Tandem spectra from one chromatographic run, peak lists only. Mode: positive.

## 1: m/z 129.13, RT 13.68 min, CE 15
very strong	66.63 / 84.04 / 112.10 / 117.05

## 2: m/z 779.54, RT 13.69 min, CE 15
very strong	129.09 / 527.33 / 564.01 / 571.98 / 581.03 / 634.37 / 651.42 / 655.81 / 694.10 / 726.94
strong	130.08 / 240.13 / 385.24 / 397.92 / 494.19 / 556.31 / 566.29 / 683.90

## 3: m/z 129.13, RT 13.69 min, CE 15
very strong	112.10

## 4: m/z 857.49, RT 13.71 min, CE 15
very strong	170.43 / 200.93 / 258.79 / 262.12
strong	183.59 / 195.71 / 381.81 / 503.82 / 682.65 / 711.17 / 743.75 / 775.63 / 808.51 / 850.62 / 852.08 / 852.31 / 855.68 / 857.38

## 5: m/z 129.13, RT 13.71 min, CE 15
very strong	123.83
strong	70.81 / 112.11
medium	129.10

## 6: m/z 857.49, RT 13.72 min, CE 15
very strong	851.91 / 857.27 / 857.49 / 857.59
strong	187.14 / 271.82 / 304.87 / 524.26 / 542.72 / 592.32 / 682.90 / 696.04 / 717.43 / 744.17 / 767.93 / 806.68 / 809.69 / 857.28

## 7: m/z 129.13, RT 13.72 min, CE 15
very strong	66.76
strong	107.52

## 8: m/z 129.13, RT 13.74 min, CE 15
very strong	84.07 / 91.05
strong	112.11

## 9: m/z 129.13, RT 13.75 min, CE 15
very strong	80.04 / 84.24 / 104.97 / 112.10

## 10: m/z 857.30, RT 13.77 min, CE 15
very strong	323.25 / 817.22 / 853.12 / 857.60
strong	140.94 / 440.62 / 469.25 / 622.18 / 726.44 / 788.48 / 795.77 / 803.96 / 814.75 / 816.48 / 816.76 / 829.68 / 857.32 / 857.39

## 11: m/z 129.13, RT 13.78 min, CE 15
very strong	84.08 / 129.13
strong	84.07 / 112.46

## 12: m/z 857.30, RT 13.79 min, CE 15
very strong	857.50
strong	165.10 / 552.49 / 700.46 / 745.62 / 753.20 / 772.69 / 773.91 / 824.67 / 833.89 / 837.01 / 853.60 / 857.58
medium	86.09 / 119.04 / 678.40 / 737.04 / 799.46

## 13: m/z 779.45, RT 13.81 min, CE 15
very strong	75.88 / 552.64 / 571.33 / 683.47 / 726.76 / 754.46 / 779.73
strong	129.10 / 238.24 / 608.63 / 679.39 / 682.41 / 682.64 / 706.76 / 725.95 / 738.49 / 767.60 / 779.54

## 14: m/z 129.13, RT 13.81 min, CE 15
very strong	111.79
strong	55.55 / 73.08
medium	57.45 / 63.10 / 73.51 / 110.24 / 126.37

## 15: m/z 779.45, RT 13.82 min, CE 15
very strong	151.63
strong	84.07 / 341.66 / 701.39 / 722.54 / 737.52 / 766.68
medium	101.06 / 142.12 / 171.11 / 254.15 / 420.24 / 496.24 / 558.35 / 604.69 / 637.37 / 682.66 / 702.38

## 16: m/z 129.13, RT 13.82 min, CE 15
very strong	84.07

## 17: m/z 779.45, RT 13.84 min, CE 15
very strong	113.49 / 187.14 / 194.68 / 289.30 / 527.32 / 639.77 / 724.75 / 733.41 / 777.86 / 779.53
strong	156.07 / 710.26 / 727.51 / 727.71 / 746.83 / 773.53 / 777.56 / 779.64

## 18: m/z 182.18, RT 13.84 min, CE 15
very strong	136.07 / 137.05

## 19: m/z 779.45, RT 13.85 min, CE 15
very strong	593.69 / 709.91
strong	129.10 / 140.10 / 258.23 / 261.13 / 269.16 / 307.65 / 422.32 / 570.35 / 570.80 / 633.82 / 642.71 / 658.38 / 683.14 / 705.20 / 707.33 / 721.41

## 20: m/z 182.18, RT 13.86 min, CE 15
very strong	68.35
strong	131.05
medium	110.09 / 137.96

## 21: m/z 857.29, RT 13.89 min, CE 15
very strong	120.08 / 121.27 / 129.10 / 254.11 / 326.17 / 347.68 / 471.21 / 569.65 / 602.35 / 648.03 / 675.44 / 682.41 / 696.40 / 726.45 / 731.45 / 780.10 / 790.01 / 820.50

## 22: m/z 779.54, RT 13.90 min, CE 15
very strong	165.08 / 459.81 / 548.63 / 556.84 / 581.77 / 618.39 / 650.36 / 678.40 / 682.65 / 726.95
strong	129.10 / 310.14 / 546.66 / 585.86 / 617.90 / 650.70 / 703.83 / 726.45

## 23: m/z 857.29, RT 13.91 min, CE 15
very strong	84.04 / 187.14 / 200.13 / 217.08 / 226.07 / 284.13 / 300.12 / 581.82 / 585.11 / 602.69 / 678.72 / 689.72 / 690.70 / 711.64 / 726.45 / 857.17
strong	83.27 / 311.14

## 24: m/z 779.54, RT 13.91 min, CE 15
very strong	130.07 / 143.11 / 269.12 / 294.14 / 297.06 / 361.68 / 397.92 / 458.25 / 532.32 / 546.60 / 581.32 / 670.40 / 679.07 / 682.40 / 682.64 / 683.73 / 686.40 / 744.17

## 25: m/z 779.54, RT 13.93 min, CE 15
very strong	86.09 / 187.14 / 410.90 / 624.43 / 709.04 / 752.80 / 779.54
strong	185.43 / 291.07 / 416.24 / 438.13 / 492.27 / 554.28 / 575.27 / 675.11 / 687.06 / 743.93 / 766.44

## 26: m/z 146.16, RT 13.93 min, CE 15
very strong	92.03 / 112.11

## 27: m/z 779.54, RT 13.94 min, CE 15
very strong	84.07 / 339.85 / 682.61 / 732.47 / 761.76
strong	88.03 / 93.19 / 129.10 / 327.68 / 362.23 / 409.43 / 502.05 / 530.30 / 585.88 / 624.39 / 661.44 / 682.40 / 719.74

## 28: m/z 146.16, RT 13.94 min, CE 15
very strong	72.07 / 134.06 / 143.08
strong	102.02

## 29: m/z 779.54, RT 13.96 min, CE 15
very strong	81.37 / 373.13 / 682.40 / 726.85 / 737.18 / 739.20 / 779.72
strong	65.90 / 108.73 / 418.28 / 419.22 / 535.35 / 540.65 / 648.87 / 682.64 / 691.75 / 707.09 / 746.42

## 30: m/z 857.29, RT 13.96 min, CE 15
very strong	857.40
strong	744.29 / 757.05 / 817.22 / 857.19 / 857.28 / 857.49 / 857.60
medium	245.09 / 572.92 / 653.06 / 656.89 / 678.40 / 767.48 / 805.78 / 814.90 / 817.46 / 852.69

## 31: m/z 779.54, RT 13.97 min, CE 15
very strong	388.94 / 716.82 / 727.09 / 765.03
strong	215.14 / 269.16 / 502.77 / 627.05 / 635.39 / 683.15 / 709.75 / 726.75 / 732.92 / 761.27 / 765.14 / 776.65 / 779.34 / 779.48

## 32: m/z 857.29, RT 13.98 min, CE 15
very strong	187.14 / 495.65 / 557.04 / 758.76 / 855.59 / 857.69
strong	329.21 / 596.34 / 602.33 / 660.04 / 677.62 / 755.75 / 810.79 / 837.59 / 849.55 / 852.09 / 852.11 / 857.15

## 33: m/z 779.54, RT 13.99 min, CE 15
very strong	325.02 / 683.41 / 702.70 / 779.72
strong	84.07 / 175.02 / 230.14 / 373.68 / 438.16 / 541.71 / 546.12 / 700.43 / 725.95 / 738.98 / 772.74
medium	421.66 / 564.68 / 682.65

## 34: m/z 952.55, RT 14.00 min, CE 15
very strong	242.17 / 952.44 / 952.55
strong	72.34 / 310.64 / 607.70 / 761.43 / 872.16 / 934.12 / 941.04 / 945.99 / 947.95 / 952.27 / 952.56 / 952.60 / 952.66 / 952.77 / 952.89

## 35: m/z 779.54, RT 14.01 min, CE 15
very strong	779.63
strong	104.05 / 300.12 / 411.23 / 511.23 / 515.81 / 527.33 / 569.33 / 611.59 / 645.31 / 650.09 / 682.40 / 683.15 / 691.93 / 726.74 / 729.43 / 743.93 / 749.78

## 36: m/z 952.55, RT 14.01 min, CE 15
very strong	952.56 / 952.67 / 952.78 / 952.88
strong	774.28 / 952.38
medium	304.11 / 362.69 / 711.65 / 851.89 / 851.90 / 910.12 / 912.02 / 945.35 / 946.48 / 948.29 / 952.65 / 952.90

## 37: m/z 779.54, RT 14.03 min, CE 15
very strong	726.52 / 779.63 / 779.82
strong	255.31 / 292.74 / 297.09 / 482.26 / 640.36 / 683.41 / 696.58 / 725.94 / 726.63 / 742.53 / 765.60 / 779.26 / 779.45
medium	187.14 / 496.21

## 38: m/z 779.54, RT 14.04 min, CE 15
very strong	86.09 / 104.05 / 205.08 / 221.23 / 370.17 / 490.33 / 553.28 / 561.18 / 621.35 / 631.03 / 661.93 / 682.67 / 699.75 / 733.72 / 734.54 / 751.03
strong	328.24 / 727.92

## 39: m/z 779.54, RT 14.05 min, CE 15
very strong	779.72
strong	105.65 / 404.73 / 419.21 / 520.26 / 682.39 / 682.82 / 730.88 / 739.40 / 761.79 / 762.28 / 763.43 / 779.64 / 779.80
medium	58.07 / 129.09 / 232.24 / 245.13

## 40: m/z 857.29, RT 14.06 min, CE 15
very strong	102.65 / 661.43 / 766.97 / 809.40 / 822.49 / 832.82 / 853.19 / 853.97 / 857.19 / 857.39 / 857.50
strong	560.01 / 648.42 / 669.40 / 680.41 / 833.81 / 852.17 / 855.27

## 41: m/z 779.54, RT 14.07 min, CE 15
very strong	136.07 / 512.03 / 565.06 / 603.35 / 726.63 / 736.68 / 762.44 / 779.39 / 779.74
strong	251.62 / 452.83 / 581.72 / 630.33 / 678.73 / 713.41 / 726.97 / 742.43 / 746.88

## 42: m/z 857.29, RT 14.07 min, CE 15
very strong	636.05 / 828.30 / 852.49 / 854.04 / 857.69
strong	129.10 / 196.44 / 435.94 / 508.64 / 594.23 / 709.75 / 732.18 / 769.89 / 781.08 / 791.00 / 817.59 / 831.20 / 848.24

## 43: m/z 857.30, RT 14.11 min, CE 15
very strong	243.13 / 392.19 / 700.75 / 761.76 / 852.11 / 857.69
strong	86.09 / 215.12 / 261.11 / 282.11 / 373.20 / 482.72 / 609.18 / 742.35 / 771.84 / 823.45 / 828.50 / 845.51

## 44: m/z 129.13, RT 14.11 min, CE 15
very strong	84.07 / 112.10
strong	113.72

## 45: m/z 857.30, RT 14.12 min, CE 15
very strong	104.05 / 162.33 / 393.18 / 408.22 / 700.09 / 709.12 / 718.08 / 755.77 / 824.44
strong	130.09 / 187.14 / 335.22 / 606.37 / 643.91 / 661.44 / 834.51 / 851.70 / 857.50

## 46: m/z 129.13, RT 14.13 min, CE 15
very strong	112.11

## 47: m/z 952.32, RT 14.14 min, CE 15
very strong	952.55
strong	592.75 / 883.21 / 952.15 / 952.33 / 952.43 / 952.45 / 952.66
medium	415.85 / 825.05 / 840.01 / 840.51 / 858.36 / 913.81 / 913.87 / 934.46 / 948.30 / 949.66

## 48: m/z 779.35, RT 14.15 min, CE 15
very strong	777.61 / 779.57
strong	84.04 / 186.76 / 223.15 / 446.84 / 516.77 / 598.28 / 604.39 / 656.69 / 673.93 / 700.76 / 710.90 / 726.86 / 741.65 / 770.41 / 776.54 / 779.73

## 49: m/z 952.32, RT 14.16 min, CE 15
very strong	934.10 / 952.28 / 952.55
strong	423.01 / 510.83 / 573.35 / 585.25 / 600.36 / 761.60 / 821.11 / 851.69 / 902.49 / 905.70 / 929.06 / 946.55 / 952.21 / 952.45 / 952.67

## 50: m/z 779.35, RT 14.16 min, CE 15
very strong	149.04 / 730.30 / 754.16
strong	84.07 / 91.05 / 120.07 / 129.10 / 130.10 / 326.31 / 365.70 / 456.18 / 509.81 / 546.31 / 560.89 / 561.81 / 568.84 / 682.78 / 688.78

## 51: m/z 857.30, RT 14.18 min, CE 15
very strong	603.02 / 682.39 / 803.47 / 815.21 / 850.88 / 857.09 / 857.26 / 857.49
strong	79.57 / 529.35 / 553.78 / 735.75 / 769.96 / 789.93 / 793.64 / 853.78 / 854.84 / 857.60

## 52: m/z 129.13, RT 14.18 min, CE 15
very strong	85.08 / 112.10

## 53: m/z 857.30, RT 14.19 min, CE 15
very strong	259.64 / 460.27 / 531.39 / 857.39 / 857.48
strong	70.06 / 407.18 / 568.66 / 621.58 / 683.16 / 706.82 / 725.95 / 744.43 / 774.77 / 790.01 / 796.89 / 857.42 / 857.60

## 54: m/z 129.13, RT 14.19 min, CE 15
very strong	72.21

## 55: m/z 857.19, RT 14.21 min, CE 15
very strong	857.19
strong	199.59 / 799.64 / 857.39 / 857.49
medium	129.09 / 502.82 / 648.37 / 651.40 / 752.65 / 785.10 / 790.50 / 792.57 / 796.47 / 816.97 / 856.96 / 857.30 / 857.51

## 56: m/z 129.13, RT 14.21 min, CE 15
very strong	67.81 / 81.14 / 106.40 / 113.01 / 119.17
strong	50.81

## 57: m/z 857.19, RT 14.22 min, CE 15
very strong	857.49
strong	61.21 / 102.05 / 129.10 / 682.39 / 682.89 / 726.45 / 795.43 / 797.61 / 816.51 / 819.25 / 831.21 / 853.93 / 854.12 / 855.50 / 857.29 / 857.30
medium	444.78

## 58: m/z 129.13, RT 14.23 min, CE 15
very strong	67.12
strong	67.34

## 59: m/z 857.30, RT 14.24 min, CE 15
very strong	308.68 / 411.36 / 682.66 / 710.58 / 741.40 / 778.81 / 816.97 / 846.23 / 857.20 / 857.29 / 857.32 / 857.41 / 857.52
strong	595.71 / 725.95 / 763.81 / 817.13 / 857.69

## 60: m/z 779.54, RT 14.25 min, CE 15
very strong	129.09 / 613.33 / 667.75 / 727.04 / 772.20 / 773.46 / 779.55
strong	384.23 / 463.91 / 595.14 / 656.58 / 692.64 / 700.09 / 723.50 / 761.63 / 764.86 / 765.51 / 766.99

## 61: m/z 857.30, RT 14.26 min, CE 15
very strong	842.46 / 857.39 / 857.49
strong	179.15 / 611.40 / 661.43 / 817.33 / 848.89 / 851.51 / 856.91 / 857.01 / 857.19 / 857.69
medium	129.09 / 602.69 / 795.80 / 818.05 / 857.61

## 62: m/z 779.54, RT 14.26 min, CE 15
very strong	779.28 / 779.54
strong	129.10 / 159.01 / 502.33 / 528.33 / 548.27 / 602.70 / 612.67 / 645.81 / 678.41 / 772.32
medium	328.23 / 424.19 / 446.32 / 594.66 / 688.84 / 731.39

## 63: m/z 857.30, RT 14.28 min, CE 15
very strong	705.86 / 857.20 / 857.40 / 857.50 / 857.60 / 857.70
strong	419.25 / 682.65 / 683.40 / 726.45 / 770.92 / 799.74 / 822.18 / 829.20 / 836.24 / 855.60 / 856.98 / 857.27

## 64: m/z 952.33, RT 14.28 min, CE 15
very strong	952.33 / 952.55 / 952.66
strong	301.03 / 726.84 / 884.97 / 952.22 / 952.35 / 952.73
medium	854.04 / 896.04 / 918.85 / 944.53 / 946.54 / 946.84 / 947.71 / 949.50 / 952.68

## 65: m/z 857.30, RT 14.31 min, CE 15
very strong	838.85
strong	182.10 / 187.14 / 200.05 / 230.85 / 380.92 / 410.25 / 450.21 / 495.34 / 555.85 / 557.84 / 602.69 / 625.04 / 661.93 / 717.94 / 725.94 / 813.02 / 854.77

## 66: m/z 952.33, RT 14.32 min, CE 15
very strong	526.35 / 552.33 / 562.36 / 611.84 / 662.41 / 773.99 / 790.00 / 875.55 / 895.55 / 914.14 / 933.83 / 949.06 / 952.04 / 952.28 / 952.34 / 952.54
strong	472.31 / 892.00

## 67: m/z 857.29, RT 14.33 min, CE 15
very strong	148.60 / 857.30 / 857.50
strong	661.93 / 670.48 / 695.95 / 701.15 / 728.23 / 772.59 / 790.50 / 817.72 / 843.66 / 854.39 / 857.38 / 857.48
medium	643.56 / 787.56 / 852.30

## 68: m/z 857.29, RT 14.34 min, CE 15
very strong	482.50 / 760.68
strong	601.56 / 678.03 / 699.76 / 700.42 / 740.41 / 758.59 / 789.99 / 817.09 / 817.58 / 817.73 / 818.09 / 823.03 / 835.23 / 857.30 / 857.39 / 857.50

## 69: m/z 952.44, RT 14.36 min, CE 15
very strong	800.43 / 952.33 / 952.66 / 952.78
strong	952.46 / 952.55
medium	70.06 / 137.00 / 657.11 / 688.74 / 742.48 / 836.23 / 857.14 / 910.34 / 937.27 / 949.30 / 952.22 / 952.57

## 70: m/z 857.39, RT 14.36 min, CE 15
very strong	857.39 / 857.50 / 857.59
strong	126.72 / 817.09 / 817.34 / 831.10 / 831.45 / 848.47 / 851.75 / 857.19 / 857.42 / 857.79
medium	222.68 / 787.11 / 817.46 / 833.87 / 857.27

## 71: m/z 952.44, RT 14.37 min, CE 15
very strong	379.37 / 952.44 / 952.55 / 952.66 / 952.77
strong	293.24 / 714.95 / 816.92 / 838.31 / 863.68 / 922.12 / 939.46 / 950.71 / 952.21 / 952.33 / 952.73 / 952.80
medium	941.81

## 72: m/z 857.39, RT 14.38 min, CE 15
very strong	682.65 / 831.61 / 853.80 / 855.88 / 857.30 / 857.70
strong	383.10 / 383.74 / 544.33 / 607.00 / 634.41 / 635.70 / 678.41 / 729.17 / 837.51 / 857.39 / 857.49 / 857.68

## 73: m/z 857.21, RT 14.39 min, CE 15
very strong	390.70 / 857.30 / 857.39 / 857.50 / 857.60
strong	316.17 / 316.75 / 400.91 / 510.91 / 602.70 / 724.89 / 776.45 / 779.42 / 851.18 / 857.17 / 857.26 / 857.41 / 857.59

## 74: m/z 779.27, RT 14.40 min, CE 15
very strong	710.52 / 723.05 / 726.53 / 750.42 / 779.54
strong	117.26 / 469.25 / 652.35 / 665.90 / 678.73 / 683.95 / 709.74 / 725.95 / 726.43 / 726.64 / 733.94 / 737.38 / 758.94

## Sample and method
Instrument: Waters SYNAPT G2-S
